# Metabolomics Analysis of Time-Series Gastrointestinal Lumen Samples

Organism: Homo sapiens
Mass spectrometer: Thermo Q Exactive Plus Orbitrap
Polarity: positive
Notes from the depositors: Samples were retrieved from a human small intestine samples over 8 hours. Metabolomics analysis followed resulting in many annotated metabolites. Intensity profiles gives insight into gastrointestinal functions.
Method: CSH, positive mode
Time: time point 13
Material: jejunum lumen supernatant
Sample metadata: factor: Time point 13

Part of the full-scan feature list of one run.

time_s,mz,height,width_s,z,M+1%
734,215.1058,1.6e5,6,-,-
734,140.9979,1.5e5,10,-,-
734,187.1268,1.4e5,4,-,-
734,419.3170,1.4e5,8,-,-
735,297.2632,2.8e5,44,-,-
735,371.3647,1.4e5,4,-,-
735,354.3130,1.3e5,8,-,-
735,188.1288,1.2e5,4,-,-
736,281.2681,2.9e5,36,-,-
736,394.2948,1.5e5,6,-,-
736,214.0541,1.2e5,5,-,-
737,399.3963,4.0e5,37,-,-
737,186.2224,2.8e5,49,-,-
737,342.8701,2.4e5,9,-,-
737,312.2547,1.7e5,17,-,-
737,468.8164,1.4e5,3,-,-
737,315.2113,5.1e5,35,-,-
737,259.1484,3.6e5,47,-,-
737,172.1339,1.6e5,7,-,-
738,225.1969,2.8e5,47,-,-
738,287.1801,2.0e5,3,-,-
738,214.1165,1.9e5,6,-,-
738,372.3213,1.5e5,3,-,-
738,122.0969,1.3e5,3,-,-
738,217.0979,1.2e5,3,-,-
738,302.1987,1.2e5,3,-,-
738,548.4695,2.4e5,24,-,-
738,280.1637,1.5e5,15,-,-
738,170.1181,1.5e5,5,-,-
738,170.0277,1.2e5,2,-,-
738,330.2653,1.2e5,1,-,-
738,170.1545,1.2e5,4,-,-
739,384.3682,2.0e5,32,-,-
739,356.3285,1.3e5,10,-,-
739,279.2332,1.3e5,8,-,-
739,161.0075,1.2e5,10,-,-
739,291.2442,3.0e5,45,-,-
739,198.1775,2.9e5,18,-,-
739,167.0347,2.2e5,33,-,-
739,402.8260,1.2e5,8,-,-
740,125.1078,8.5e5,7,-,-
740,385.3806,6.0e5,39,1,26
740,298.2751,3.5e5,44,1,18
740,410.8576,3.2e5,47,-,-
740,278.2491,1.8e5,5,-,-
740,362.0186,1.5e5,6,-,-
740,141.1392,1.2e5,7,-,-
740,395.3683,2.3e5,2,-,-
740,241.2230,2.3e5,17,-,-
740,310.2389,1.7e5,23,-,-
740,159.0272,1.6e5,11,-,-
740,750.5601,1.5e5,5,-,-
740,268.2281,1.5e5,13,-,-
741,397.3804,6.0e5,43,-,-
741,283.2837,4.3e5,38,-,-
741,534.4537,4.0e5,27,-,-
741,367.3372,3.9e5,5,1,27
741,391.2561,2.0e5,48,-,-
741,237.0767,2.0e5,7,-,-
741,506.4223,1.7e5,2,-,-
741,443.4223,1.5e5,7,-,-
741,130.1536,1.4e5,9,-,-
741,342.3126,1.2e5,3,-,-
741,478.8454,2.7e5,8,-,-
741,412.8548,2.1e5,10,-,-
741,515.4260,1.9e5,7,-,-
741,285.2912,1.9e5,2,-,-
741,123.0992,1.8e5,40,-,-
741,257.1692,1.7e5,4,-,-
743,383.3647,7.5e5,46,-,-
743,297.2914,3.8e5,50,-,-
743,209.0815,1.4e5,6,-,-
743,223.2174,1.2e5,6,-,-
743,1101.0723,3.3e5,2,-,-
743,1072.0210,2.2e5,2,-,-
743,1321.2322,1.9e5,2,1,109
743,180.1026,1.6e5,2,-,-
743,214.1212,1.5e5,8,-,-
743,314.2701,1.3e5,10,-,-
743,1103.0792,1.2e5,2,-,-
744,1073.0399,8.8e5,2,1,71
744,256.0473,1.9e5,18,-,-
744,147.1174,1.3e5,2,-,-
744,214.0372,3.5e5,3,-,-
744,183.1946,1.4e5,4,-,-
744,520.4381,1.3e5,6,-,-
744,197.1682,1.2e5,50,-,-
744,200.0746,4.1e5,56,-,-
744,1323.2489,3.5e5,3,1,105
744,214.0642,2.2e5,7,-,-
744,256.2643,1.6e5,3,-,-
745,214.1061,6.8e5,46,-,-
745,214.0713,4.4e5,17,-,-
745,160.0150,2.0e5,8,-,-
745,243.9426,1.7e5,2,-,-
745,156.1389,1.3e5,3,-,-
745,214.0322,8.4e5,5,-,-
745,210.0592,1.9e5,8,-,-
745,466.3818,1.4e5,8,-,-
746,195.1865,3.6e5,34,-,-
746,1389.2967,2.5e5,1,1,107
746,458.4221,1.7e5,17,-,-
746,397.3440,1.4e5,3,-,-
746,130.1617,3.8e5,7,-,-
746,1371.1952,1.3e5,2,-,-
747,198.1776,3.0e5,17,-,-
747,239.2256,6.8e5,39,-,-
747,855.7252,2.2e5,3,1,79
747,140.9980,1.4e5,30,-,-
747,457.4382,1.2e5,7,-,-
747,536.8042,1.2e5,15,-,-
748,283.2756,4.8e5,55,-,-
748,1391.3110,3.7e5,2,1,109
748,214.1130,2.4e5,8,-,-
748,1458.3602,1.6e5,2,-,-
748,228.2334,1.5e5,2,-,-
748,135.1021,5.6e5,18,-,-
748,401.3753,2.6e5,33,-,-
748,159.0271,1.4e5,3,-,-
749,1373.2133,4.9e5,4,1,94
749,1387.2286,2.9e5,4,1,97
749,218.0852,2.5e5,37,-,-
749,191.0711,1.2e5,4,-,-
749,214.0357,7.4e5,12,-,-
749,215.1058,1.4e5,10,-,-
749,495.4154,1.4e5,4,-,-
750,214.1495,8.8e5,5,1,8
750,1459.3720,3.4e5,2,1,126
750,501.4103,1.9e5,7,-,-
750,478.4309,1.5e5,16,-,-
750,258.1284,1.3e5,13,-,-
750,419.3175,1.2e5,5,-,-
750,214.0291,3.6e5,4,-,-
750,172.1338,1.8e5,5,-,-
750,310.2390,1.7e5,10,-,-
751,214.0611,1.2e5,5,-,-
751,214.0714,3.8e5,15,-,-
751,214.1167,2.4e5,6,-,-
751,213.2284,2.2e5,13,-,-
751,214.9578,2.2e5,14,-,-
751,254.2489,2.0e5,13,-,-
751,220.0518,1.8e5,7,-,-
751,155.1549,1.8e5,8,-,-
751,398.3841,1.5e5,6,-,-
751,142.1596,1.4e5,3,-,-
751,413.3753,1.4e5,4,-,-
751,487.3945,1.2e5,10,-,-
751,196.1206,1.2e5,8,-,-
752,682.8085,1.8e5,12,-,-
752,214.1225,1.4e5,6,-,-
752,230.1020,1.2e5,10,-,-
752,304.2623,1.4e5,12,-,-
752,402.8260,1.3e5,3,-,-
753,161.0075,1.7e5,3,-,-
753,201.0591,1.5e5,9,-,-
753,359.3282,1.3e5,6,-,-
753,218.9207,3.9e5,48,-,-
753,490.8716,1.9e5,13,-,-
753,588.8217,1.8e5,2,-,-
753,372.0478,1.4e5,4,-,-
753,400.8290,1.2e5,27,-,-
754,352.8990,5.8e5,49,-,-
754,292.2280,1.8e5,2,-,-
754,488.9575,1.3e5,14,-,-
754,342.1931,1.4e5,5,-,-
754,750.7960,1.4e5,7,-,-
754,130.1869,1.2e5,9,-,-
754,734.8258,1.5e5,4,-,-
755,420.8865,7.9e5,48,-,-
755,465.3787,6.9e5,49,-,-
755,598.8505,3.6e5,18,-,-
755,366.3745,2.3e5,13,-,-
755,213.1918,2.2e5,16,-,-
755,548.8304,2.1e5,2,-,-
755,159.0273,2.0e5,12,-,-
755,399.3598,1.5e5,7,-,-
755,132.1388,1.3e5,10,-,-
755,238.0687,1.3e5,5,-,-
755,546.8333,2.8e5,18,-,-
755,530.8628,2.5e5,18,-,-
755,229.1098,1.9e5,8,-,-
756,301.1956,6.7e5,50,-,-
756,196.1810,1.6e5,3,-,-
756,214.1163,1.4e5,3,-,-
757,214.1464,8.1e5,12,-,-
757,488.8743,6.1e5,17,-,-
757,227.2074,3.6e5,39,-,-
757,339.3464,2.8e5,37,-,-
757,480.8425,2.0e5,6,-,-
757,284.2788,1.4e5,8,-,-
757,156.1390,1.3e5,5,-,-
757,354.8960,2.4e5,15,-,-
757,284.9114,2.2e5,16,-,-
757,481.2553,1.8e5,3,-,-
758,600.8480,1.3e5,4,-,-
758,181.1705,1.9e5,7,-,-
758,447.9056,1.5e5,8,-,-
758,140.1269,1.2e5,4,-,-
759,211.1944,5.8e5,37,-,-
759,153.1392,5.2e5,44,-,-
